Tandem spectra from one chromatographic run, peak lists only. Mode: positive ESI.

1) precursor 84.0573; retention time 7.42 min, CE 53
56.050: 999; 74.097: 158

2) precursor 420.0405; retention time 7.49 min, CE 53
74.041: 272; 95.050: 448; 103.054: 393; 107.050: 692; 123.045: 519; 133.065: 601; 297.053: 287; 323.060: 999; 349.172: 372

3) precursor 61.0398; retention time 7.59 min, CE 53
61.040: 999

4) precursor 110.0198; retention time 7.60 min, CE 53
53.388: 482; 58.610: 497; 67.184: 507; 68.472: 536; 74.481: 561; 83.008: 579; 91.948: 887; 91.953: 999; 95.697: 659; 97.274: 621; 105.464: 533

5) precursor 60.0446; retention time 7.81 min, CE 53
60.045: 999; 60.056: 141; 60.081: 90

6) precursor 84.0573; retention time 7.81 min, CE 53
56.050: 999; 74.097: 182

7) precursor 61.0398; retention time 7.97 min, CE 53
61.040: 999

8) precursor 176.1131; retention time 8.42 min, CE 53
57.052: 50; 85.075: 72; 98.078: 107; 100.094: 59; 101.070: 160; 111.081: 579; 129.105: 999

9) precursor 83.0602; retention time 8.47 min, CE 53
52.296: 999

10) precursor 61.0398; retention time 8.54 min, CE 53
61.040: 999; 61.078: 8; 61.085: 42

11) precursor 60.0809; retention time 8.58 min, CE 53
60.045: 999; 60.081: 525

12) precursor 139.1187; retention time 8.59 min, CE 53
92.111: 999

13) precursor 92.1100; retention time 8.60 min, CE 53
52.019: 58; 61.065: 41; 74.087: 133; 92.111: 999

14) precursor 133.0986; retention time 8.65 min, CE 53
86.097: 222; 87.100: 999

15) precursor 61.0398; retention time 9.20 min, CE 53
61.011: 259; 61.040: 999

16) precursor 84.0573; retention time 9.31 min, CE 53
51.100: 305; 56.050: 999; 60.125: 336; 60.598: 293; 61.341: 275; 77.770: 362; 80.426: 407

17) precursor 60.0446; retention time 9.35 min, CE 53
51.906: 7; 60.045: 999

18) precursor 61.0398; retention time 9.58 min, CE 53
51.847: 11; 55.051: 11; 61.040: 999

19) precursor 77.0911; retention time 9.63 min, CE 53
59.068: 999; 60.057: 77; 61.065: 368; 77.091: 530

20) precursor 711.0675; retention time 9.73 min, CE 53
91.949: 999; 91.954: 677; 218.976: 585; 636.459: 567

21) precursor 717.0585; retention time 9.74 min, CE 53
53.777: 835; 65.608: 784; 71.567: 825; 87.796: 828; 93.628: 909; 93.826: 839; 141.992: 937; 169.451: 983; 359.336: 999; 534.985: 949

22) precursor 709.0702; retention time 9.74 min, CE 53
59.343: 667; 67.601: 945; 100.062: 777; 188.463: 871; 298.639: 932; 338.049: 999; 656.682: 953

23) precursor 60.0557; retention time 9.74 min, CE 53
60.056: 999; 60.081: 20

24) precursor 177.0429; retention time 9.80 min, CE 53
72.692: 869; 78.243: 804; 91.951: 999; 107.657: 981

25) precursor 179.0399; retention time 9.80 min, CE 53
52.072: 238; 59.986: 227; 125.016: 999; 136.022: 428

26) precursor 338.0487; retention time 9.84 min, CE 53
50.767: 651; 62.121: 846; 119.702: 821; 132.404: 867; 198.321: 999; 248.119: 973; 259.004: 925; 272.680: 888

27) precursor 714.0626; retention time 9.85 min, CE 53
59.059: 633; 69.065: 636; 105.135: 671; 106.050: 686; 185.841: 794; 254.755: 785; 357.157: 859; 490.542: 820; 501.117: 999

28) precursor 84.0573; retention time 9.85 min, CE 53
56.050: 999; 59.932: 339; 74.097: 435

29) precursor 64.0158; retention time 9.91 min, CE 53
58.986: 568; 61.597: 425; 62.356: 525; 64.019: 999

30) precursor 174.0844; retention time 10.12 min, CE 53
55.037: 70; 57.052: 133; 70.056: 162; 83.059: 64; 98.078: 360; 101.070: 999; 111.065: 128; 127.076: 288; 130.068: 449; 156.075: 114

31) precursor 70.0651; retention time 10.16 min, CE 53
68.050: 19; 70.065: 999

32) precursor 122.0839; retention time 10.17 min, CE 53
75.076: 999; 122.085: 147

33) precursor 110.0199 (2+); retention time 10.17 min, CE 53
54.753: 669; 56.005: 653; 58.093: 645; 113.963: 904; 184.245: 999; 185.718: 849

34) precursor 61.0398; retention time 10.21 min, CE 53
51.519: 11; 55.995: 11; 61.040: 999

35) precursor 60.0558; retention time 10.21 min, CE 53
60.056: 999; 60.081: 21

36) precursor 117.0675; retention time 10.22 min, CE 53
58.066: 135; 59.073: 62; 70.065: 278; 71.069: 999

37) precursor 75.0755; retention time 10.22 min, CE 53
73.060: 16; 75.076: 999

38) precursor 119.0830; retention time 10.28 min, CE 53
58.066: 703; 59.069: 999; 59.073: 312; 60.077: 473; 71.069: 69

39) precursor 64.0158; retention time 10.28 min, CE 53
53.965: 531; 54.496: 536; 64.019: 999

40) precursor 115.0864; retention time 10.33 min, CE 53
70.065: 999

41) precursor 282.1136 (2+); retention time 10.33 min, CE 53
54.034: 259; 55.042: 364; 66.017: 92; 69.045: 242; 81.045: 232; 82.053: 275; 84.045: 107; 91.952: 99; 107.061: 105; 110.072: 860; 123.080: 999; 124.088: 709; 230.713: 96; 404.878: 83

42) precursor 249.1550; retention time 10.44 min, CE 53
58.066: 472; 59.073: 287; 61.571: 115; 77.230: 103; 78.648: 96; 81.400: 92; 94.731: 110; 113.764: 115; 118.087: 999; 139.634: 108; 141.542: 120; 183.544: 123

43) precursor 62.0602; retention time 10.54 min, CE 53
62.060: 999

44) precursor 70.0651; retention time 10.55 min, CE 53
68.050: 12; 70.065: 999

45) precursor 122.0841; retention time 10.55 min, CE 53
54.034: 59; 75.076: 999; 81.045: 408; 122.085: 122

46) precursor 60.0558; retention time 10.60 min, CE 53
60.056: 999; 60.081: 67

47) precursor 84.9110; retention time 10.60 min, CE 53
84.912: 999

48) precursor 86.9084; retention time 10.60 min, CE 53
86.909: 999

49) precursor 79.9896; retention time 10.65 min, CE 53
50.802: 862; 61.404: 999

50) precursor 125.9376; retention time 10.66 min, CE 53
84.912: 999

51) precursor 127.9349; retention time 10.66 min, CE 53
55.038: 46; 81.045: 188; 82.042: 97; 82.048: 707; 86.909: 999

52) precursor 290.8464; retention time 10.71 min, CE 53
91.953: 68; 106.019: 54; 122.925: 999; 206.887: 242

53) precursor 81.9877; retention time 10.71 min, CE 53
55.038: 724; 56.546: 999; 59.109: 892; 71.146: 879; 71.748: 812

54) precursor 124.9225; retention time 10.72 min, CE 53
81.083: 718; 84.911: 957; 89.039: 999

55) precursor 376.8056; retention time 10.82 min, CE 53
56.234: 219; 60.821: 216; 78.761: 251; 79.726: 260; 80.381: 251; 91.950: 999; 195.339: 256; 220.009: 254; 333.563: 340

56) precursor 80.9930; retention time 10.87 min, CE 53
53.998: 132; 54.034: 999; 62.750: 41

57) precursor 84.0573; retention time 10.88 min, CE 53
56.050: 999; 59.909: 630; 60.030: 607

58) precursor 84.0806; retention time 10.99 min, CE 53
56.050: 395; 84.081: 999

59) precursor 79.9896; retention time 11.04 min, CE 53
57.556: 948; 66.666: 999

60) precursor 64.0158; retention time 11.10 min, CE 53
59.003: 571; 64.019: 999

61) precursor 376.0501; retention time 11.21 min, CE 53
75.915: 252; 126.022: 999; 156.889: 288; 332.186: 294

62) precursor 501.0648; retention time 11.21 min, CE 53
73.992: 72; 91.949: 160; 108.012: 200; 126.022: 999; 251.038: 151; 376.053: 195; 453.039: 79

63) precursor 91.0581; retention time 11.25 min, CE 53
52.689: 269; 62.989: 293; 91.059: 999

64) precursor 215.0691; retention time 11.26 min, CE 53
59.953: 365; 65.922: 327; 70.065: 631; 72.081: 796; 90.055: 999; 102.139: 342; 135.904: 364; 201.782: 408

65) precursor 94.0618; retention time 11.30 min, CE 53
50.956: 230; 54.034: 552; 78.111: 297; 94.062: 999

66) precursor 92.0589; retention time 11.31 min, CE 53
52.019: 999; 56.303: 414; 68.319: 471; 71.049: 566; 85.223: 512

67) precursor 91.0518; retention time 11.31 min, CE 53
55.676: 815; 57.657: 927; 62.767: 892; 62.857: 999; 67.242: 917

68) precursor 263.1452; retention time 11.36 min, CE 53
90.055: 540; 132.077: 999

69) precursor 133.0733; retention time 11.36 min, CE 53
88.059: 40; 90.055: 546; 91.058: 999; 115.070: 41

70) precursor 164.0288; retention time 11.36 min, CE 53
62.982: 999; 120.004: 405; 164.030: 243

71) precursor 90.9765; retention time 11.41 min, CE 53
50.211: 156; 56.823: 178; 62.982: 999; 83.154: 220; 84.548: 203; 86.454: 184; 87.522: 186

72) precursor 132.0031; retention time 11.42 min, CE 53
90.055: 999

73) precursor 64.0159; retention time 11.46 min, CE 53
51.518: 999; 56.157: 931

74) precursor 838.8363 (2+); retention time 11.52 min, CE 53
158.965: 771; 226.952: 539; 362.927: 55; 430.914: 151; 498.901: 65; 566.890: 342; 634.878: 204; 702.866: 999; 770.854: 313; 838.841: 290; 906.830: 44; 974.816: 45; 1042.805: 44; 1178.777: 51

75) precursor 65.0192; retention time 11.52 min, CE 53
58.667: 999

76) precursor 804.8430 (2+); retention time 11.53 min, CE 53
158.965: 703; 226.952: 999; 362.927: 137; 430.914: 209; 566.891: 147; 702.867: 182; 770.853: 234; 838.843: 198; 906.829: 199; 974.816: 183; 1042.804: 198; 1110.794: 197; 1178.781: 148; 1246.771: 156

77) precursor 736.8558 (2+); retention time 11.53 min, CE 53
158.965: 999; 226.952: 962; 362.927: 186; 430.915: 248; 498.902: 158; 566.889: 157; 634.877: 152; 702.863: 228; 770.854: 239; 838.842: 282; 906.830: 222; 974.814: 231; 1042.817: 123; 1110.797: 135

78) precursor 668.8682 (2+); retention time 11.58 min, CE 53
158.964: 999; 226.952: 819; 362.925: 235; 430.914: 345; 448.916: 49; 498.901: 201; 566.890: 193; 634.872: 194; 702.862: 293; 770.850: 258; 838.841: 273; 906.825: 131; 974.809: 100; 1177.851: 60

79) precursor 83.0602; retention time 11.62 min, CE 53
56.050: 999

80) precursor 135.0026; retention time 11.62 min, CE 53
71.643: 867; 85.434: 986; 107.426: 986; 111.187: 999

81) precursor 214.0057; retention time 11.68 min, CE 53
62.982: 61; 173.030: 999; 214.007: 541

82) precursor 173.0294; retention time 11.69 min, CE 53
242.813: 486; 270.070: 536; 294.659: 552; 341.138: 566; 479.567: 680; 540.407: 614; 572.355: 612; 580.968: 706; 608.542: 724; 818.419: 700; 862.813: 701; 1453.800: 999

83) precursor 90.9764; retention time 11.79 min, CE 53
50.661: 286; 59.115: 293; 62.855: 322; 62.982: 999; 63.954: 279; 69.387: 309; 86.260: 329

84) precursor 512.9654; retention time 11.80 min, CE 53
90.977: 606; 91.952: 62; 104.993: 311; 173.030: 999; 240.968: 71; 309.004: 225; 362.924: 45; 376.943: 188; 376.992: 65; 444.929: 90; 444.983: 73

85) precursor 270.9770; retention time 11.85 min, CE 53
61.637: 102; 83.355: 114; 83.430: 117; 88.413: 128; 94.683: 135; 135.003: 999; 227.608: 146

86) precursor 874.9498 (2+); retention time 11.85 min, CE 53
192.791: 22; 242.075: 32; 272.085: 50; 346.156: 24; 382.472: 26; 385.173: 36; 462.137: 24; 481.081: 30; 497.253: 47; 509.449: 26; 594.309: 41; 874.955: 999; 1220.841: 36; 1336.387: 34

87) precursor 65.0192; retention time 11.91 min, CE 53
50.949: 999

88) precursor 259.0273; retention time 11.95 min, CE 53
91.949: 43; 173.030: 82; 191.041: 999

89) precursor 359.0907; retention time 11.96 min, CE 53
62.982: 64; 173.030: 140; 191.041: 999; 359.092: 447

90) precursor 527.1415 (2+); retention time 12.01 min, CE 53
173.030: 61; 191.041: 999; 527.144: 561

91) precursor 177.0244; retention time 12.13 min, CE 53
86.937: 228; 99.116: 241; 159.015: 320; 159.999: 500; 177.025: 999

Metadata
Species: Rattus norvegicus
Acquired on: Thermo Q Exactive Orbitrap
Study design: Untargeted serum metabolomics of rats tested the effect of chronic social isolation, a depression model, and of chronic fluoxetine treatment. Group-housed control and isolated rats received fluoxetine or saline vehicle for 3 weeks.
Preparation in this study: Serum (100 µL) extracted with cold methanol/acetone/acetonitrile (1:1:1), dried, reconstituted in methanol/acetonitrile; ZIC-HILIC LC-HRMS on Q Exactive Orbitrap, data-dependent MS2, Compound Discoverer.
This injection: treatment: fluoxetine; material: serum; dose: 15 mg/kg/day; time: 3 weeks treatment; health: chronic social isolation (depression model)
Title: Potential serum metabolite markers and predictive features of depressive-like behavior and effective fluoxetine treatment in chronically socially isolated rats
